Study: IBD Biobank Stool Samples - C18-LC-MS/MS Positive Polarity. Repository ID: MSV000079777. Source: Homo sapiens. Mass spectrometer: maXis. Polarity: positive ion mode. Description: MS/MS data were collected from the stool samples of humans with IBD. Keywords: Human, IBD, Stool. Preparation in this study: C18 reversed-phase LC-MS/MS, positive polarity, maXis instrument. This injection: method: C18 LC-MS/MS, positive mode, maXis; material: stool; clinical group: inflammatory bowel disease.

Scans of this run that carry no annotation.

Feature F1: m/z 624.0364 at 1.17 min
msms <- data.frame(masses = c(622.029, 540.006, 477.990, 558.012, 393.971, 455.991, 475.992, 624.032, 415.973, 541.007, 413.980, 351.961, 331.953, 353.954, 329.959, 245.931, 291.937, 290.924),
  heights = c(100, 16, 7, 4, 4, 4, 4, 4, 2, 2, 2, 2, 2, 2, 1, 1, 1, 1))

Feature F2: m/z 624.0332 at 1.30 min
msms <- data.frame(masses = c(622.030, 540.005, 477.988, 455.987, 558.014, 475.992, 624.032, 393.971, 541.006, 415.973, 351.962, 413.978, 289.943, 331.955, 291.935, 373.964, 354.938, 478.992),
  heights = c(100, 15, 8, 5, 4, 4, 4, 3, 3, 3, 2, 2, 2, 2, 1, 1, 1, 1))

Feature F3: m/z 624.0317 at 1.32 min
msms <- data.frame(masses = c(622.029, 540.006, 477.989, 558.016, 624.034, 475.993, 393.969, 413.976, 455.988, 351.956, 415.973, 331.954, 541.010, 329.961, 269.941, 414.959, 457.983, 292.916),
  heights = c(100, 16, 7, 6, 4, 4, 3, 3, 3, 3, 3, 2, 2, 2, 1, 1, 1, 1))

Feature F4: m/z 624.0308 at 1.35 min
msms <- data.frame(masses = c(622.029, 540.006, 477.987, 475.992, 455.985, 393.970, 558.018, 351.958, 413.978, 415.971, 541.011, 331.955, 624.032, 290.929, 311.944, 125.990, 457.982, 411.982),
  heights = c(100, 16, 6, 4, 4, 3, 3, 3, 3, 3, 3, 3, 2, 2, 1, 1, 1, 1))

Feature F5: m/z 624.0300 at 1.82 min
msms <- data.frame(masses = c(622.030, 540.007, 477.988, 475.996, 558.014, 455.984, 393.969, 331.950, 415.971, 413.975, 289.942, 125.989, 624.034, 457.982, 541.007, 351.961, 353.958, 329.963),
  heights = c(100, 18, 9, 6, 5, 5, 4, 3, 3, 3, 3, 3, 3, 2, 2, 2, 2, 2))

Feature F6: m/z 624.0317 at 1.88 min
msms <- data.frame(masses = c(622.029, 540.006, 477.988, 558.018, 393.972, 475.992, 541.008, 455.988, 331.954, 413.978, 415.972, 624.036, 289.943, 351.960, 559.019, 287.944, 269.941, 373.964),
  heights = c(100, 14, 8, 7, 6, 6, 3, 3, 3, 3, 3, 2, 2, 2, 2, 2, 1, 1))

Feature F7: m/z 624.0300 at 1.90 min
msms <- data.frame(masses = c(622.030, 540.004, 477.991, 558.016, 455.983, 475.995, 393.970, 413.977, 415.969, 624.034, 541.008, 290.926, 289.943, 331.953, 274.934, 353.955, 478.998, 494.005),
  heights = c(100, 18, 7, 6, 5, 5, 5, 4, 4, 3, 2, 2, 2, 2, 2, 2, 1, 1))

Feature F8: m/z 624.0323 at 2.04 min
msms <- data.frame(masses = c(622.030, 540.005, 558.017, 477.986, 475.992, 455.984, 393.970, 415.970, 413.977, 624.032, 331.955, 541.008, 351.956, 411.976, 289.941, 478.990, 309.946, 559.022),
  heights = c(100, 15, 7, 6, 5, 4, 4, 4, 4, 3, 3, 2, 2, 2, 2, 2, 1, 1))

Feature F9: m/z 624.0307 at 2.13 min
msms <- data.frame(masses = c(622.028, 540.006, 475.994, 558.016, 393.972, 477.988, 624.030, 415.973, 455.989, 413.976, 331.953, 289.941, 351.958, 395.969, 457.983, 290.926, 373.958, 329.953),
  heights = c(100, 15, 5, 5, 5, 4, 3, 3, 3, 2, 2, 2, 2, 2, 2, 1, 1, 1))

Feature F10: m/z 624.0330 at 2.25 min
msms <- data.frame(masses = c(622.029, 540.005, 477.988, 393.973, 558.015, 455.989, 475.992, 413.973, 624.032, 415.977, 331.954, 541.000, 289.942, 125.992, 269.932, 351.958, 457.984, 333.949),
  heights = c(100, 15, 7, 5, 4, 4, 4, 4, 3, 3, 3, 2, 2, 2, 2, 2, 2, 1))

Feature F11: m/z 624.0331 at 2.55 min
msms <- data.frame(masses = c(622.030, 540.005, 477.988, 558.018, 475.993, 393.972, 624.032, 455.986, 331.952, 541.005, 289.947, 415.972, 351.962, 413.976, 290.927, 457.980, 269.934, 274.930),
  heights = c(100, 14, 6, 5, 4, 4, 3, 3, 3, 2, 2, 2, 2, 2, 2, 2, 1, 1))

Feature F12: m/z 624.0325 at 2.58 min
msms <- data.frame(masses = c(622.029, 540.005, 477.988, 558.018, 393.968, 624.031, 475.992, 331.953, 455.986, 415.972, 541.011, 457.979, 333.949, 351.959, 269.934, 353.947, 291.941, 290.926),
  heights = c(100, 18, 6, 5, 5, 5, 3, 3, 3, 2, 2, 2, 2, 2, 2, 1, 1, 1))

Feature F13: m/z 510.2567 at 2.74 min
msms <- data.frame(masses = c(181.096, 143.074, 156.074, 274.125, 293.120, 183.109, 217.104, 360.715, 195.113, 112.040, 231.105, 136.074, 230.110, 282.187, 226.087, 380.206, 182.120, 510.255),
  heights = c(100, 18, 18, 18, 17, 16, 15, 15, 15, 15, 15, 15, 15, 15, 14, 14, 14, 13))

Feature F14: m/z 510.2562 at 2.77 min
msms <- data.frame(masses = c(181.097, 429.188, 197.128, 359.127, 221.098, 331.132, 120.082, 280.164, 230.147, 147.039, 265.119, 257.164, 319.153, 332.105, 102.057, 266.149, 377.210, 137.106),
  heights = c(100, 21, 20, 20, 19, 19, 18, 17, 16, 16, 16, 15, 15, 15, 14, 14, 14, 14))

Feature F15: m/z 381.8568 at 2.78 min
msms <- data.frame(masses = c(110.072, 156.076, 173.129, 127.049, 136.075, 172.071, 112.089, 120.079, 227.101, 216.104, 255.141, 187.106, 222.127, 129.102, 157.078, 203.120, 188.104, 221.123),
  heights = c(100, 65, 39, 31, 28, 28, 28, 23, 21, 21, 20, 20, 20, 20, 19, 17, 17, 16))

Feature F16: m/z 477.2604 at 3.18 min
msms <- data.frame(masses = c(171.144, 136.073, 116.069, 279.123, 199.137, 159.088, 130.062, 187.142, 384.184, 240.127, 175.109, 223.107, 357.178, 156.079, 339.154, 362.187, 138.089, 235.135),
  heights = c(100, 82, 67, 58, 37, 35, 26, 19, 18, 17, 16, 16, 16, 15, 15, 15, 14, 14))

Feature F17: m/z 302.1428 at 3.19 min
msms <- data.frame(masses = c(159.088, 132.077, 170.055, 130.063, 142.063, 143.113, 160.093, 144.078, 285.120, 115.051, 132.098, 114.051, 171.062, 175.115, 119.046, 145.080, 110.068, 143.061),
  heights = c(100, 40, 34, 27, 24, 19, 19, 15, 13, 13, 11, 11, 11, 8, 8, 8, 8, 7))

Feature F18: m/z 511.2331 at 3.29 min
msms <- data.frame(masses = c(187.101, 136.071, 110.068, 269.117, 102.053, 213.117, 365.177, 120.077, 181.094, 484.213, 217.067, 209.085, 101.069, 116.070, 221.083, 228.122, 247.106, 275.092),
  heights = c(100, 95, 39, 35, 34, 31, 30, 26, 26, 26, 25, 25, 23, 23, 22, 22, 22, 22))

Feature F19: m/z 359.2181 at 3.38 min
msms <- data.frame(masses = c(201.117, 200.135, 156.097, 155.113, 141.099, 132.099, 183.106, 166.079, 223.026, 130.083, 182.149, 202.119, 132.074, 138.086, 156.071, 211.099, 184.088, 142.100),
  heights = c(100, 87, 71, 69, 56, 47, 35, 29, 24, 23, 23, 23, 23, 21, 21, 20, 18, 17))

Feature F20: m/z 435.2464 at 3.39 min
msms <- data.frame(masses = c(185.160, 120.078, 227.096, 318.166, 301.146, 230.069, 199.102, 200.131, 215.136, 129.097, 201.113, 147.108, 284.125, 182.125, 401.150, 431.247, 111.088, 235.154),
  heights = c(100, 73, 56, 55, 48, 45, 41, 36, 36, 36, 34, 34, 33, 33, 33, 31, 30, 29))

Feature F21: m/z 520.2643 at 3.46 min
msms <- data.frame(masses = c(203.097, 171.109, 279.128, 143.114, 120.077, 350.162, 129.100, 172.115, 186.095, 204.105, 245.119, 221.128, 201.122, 159.073, 217.129, 121.076, 110.071, 518.286),
  heights = c(100, 66, 50, 34, 28, 17, 16, 13, 13, 12, 11, 10, 10, 10, 9, 9, 9, 9))

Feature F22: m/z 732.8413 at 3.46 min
msms <- data.frame(masses = c(159.108, 159.088, 187.101, 260.133, 288.137, 347.196, 130.061, 132.079, 457.220, 503.291, 289.126, 631.336, 639.807, 274.109, 375.156, 456.208, 688.351, 217.077),
  heights = c(100, 90, 80, 67, 53, 45, 32, 25, 22, 21, 21, 21, 21, 20, 20, 19, 19, 19))

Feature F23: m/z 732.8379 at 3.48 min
msms <- data.frame(masses = c(159.108, 159.089, 187.103, 288.139, 260.131, 347.196, 175.115, 330.165, 688.352, 130.063, 357.147, 188.104, 158.092, 176.116, 289.136, 655.289, 371.185, 132.075),
  heights = c(100, 72, 68, 47, 45, 35, 34, 28, 25, 23, 23, 20, 19, 18, 17, 17, 17, 17))

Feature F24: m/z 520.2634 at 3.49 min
msms <- data.frame(masses = c(203.098, 279.128, 171.110, 143.114, 129.097, 157.097, 120.079, 243.130, 235.103, 251.101, 130.057, 141.093, 197.126, 280.197, 156.067, 155.075, 280.170, 287.140),
  heights = c(100, 66, 60, 59, 30, 28, 27, 27, 26, 23, 23, 22, 21, 21, 21, 20, 20, 20))

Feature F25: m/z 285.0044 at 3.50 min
msms <- data.frame(masses = c(108.038, 156.002, 92.044, 130.009, 157.005, 93.045, 109.042, 157.997, 191.950, 132.007, 219.028, 119.042, 219.115, 155.939, 157.904, 110.044, 257.073, 100.041),
  heights = c(100, 99, 22, 19, 14, 9, 7, 7, 5, 5, 5, 2, 2, 2, 2, 2, 2, 2))

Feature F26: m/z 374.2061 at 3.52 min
msms <- data.frame(masses = c(215.126, 197.117, 120.074, 102.048, 132.092, 242.137, 170.106, 141.056, 198.115, 216.133, 243.119, 199.168, 129.096, 129.058, 152.098, 270.132, 115.044, 225.104),
  heights = c(100, 60, 38, 25, 25, 22, 19, 17, 16, 16, 15, 15, 14, 13, 13, 12, 12, 11))

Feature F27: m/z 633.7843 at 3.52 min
msms <- data.frame(masses = c(187.097, 300.140, 159.065, 197.110, 215.124, 229.103, 185.114, 171.102, 212.118, 110.064, 187.067, 288.148, 199.169, 159.085, 185.079, 312.117, 244.070, 347.111),
  heights = c(100, 51, 28, 27, 27, 22, 21, 21, 20, 20, 19, 19, 19, 19, 17, 17, 17, 16))

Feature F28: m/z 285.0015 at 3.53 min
msms <- data.frame(masses = c(108.037, 156.001, 92.044, 130.007, 157.003, 109.040, 132.003, 157.995, 219.027, 93.048, 285.001, 221.028, 184.060, 110.050),
  heights = c(100, 87, 18, 12, 8, 6, 6, 4, 2, 2, 2, 2, 1, 1))

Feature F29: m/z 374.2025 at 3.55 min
msms <- data.frame(masses = c(215.122, 197.115, 120.072, 315.142, 188.061, 159.082, 170.103, 170.046, 102.049, 110.062, 231.039, 136.064, 253.083, 133.050, 168.066, 132.096, 242.134, 116.061),
  heights = c(100, 67, 45, 41, 40, 35, 28, 27, 26, 24, 21, 20, 20, 19, 18, 18, 18, 18))

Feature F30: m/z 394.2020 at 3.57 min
msms <- data.frame(masses = c(136.065, 120.071, 249.141, 249.095, 119.042, 129.093, 250.147, 110.061, 159.078, 239.159, 172.077, 231.151, 177.088, 91.048, 203.111, 222.095, 201.111, 175.070),
  heights = c(100, 34, 24, 13, 10, 8, 8, 8, 8, 7, 7, 7, 7, 7, 7, 7, 7, 7))
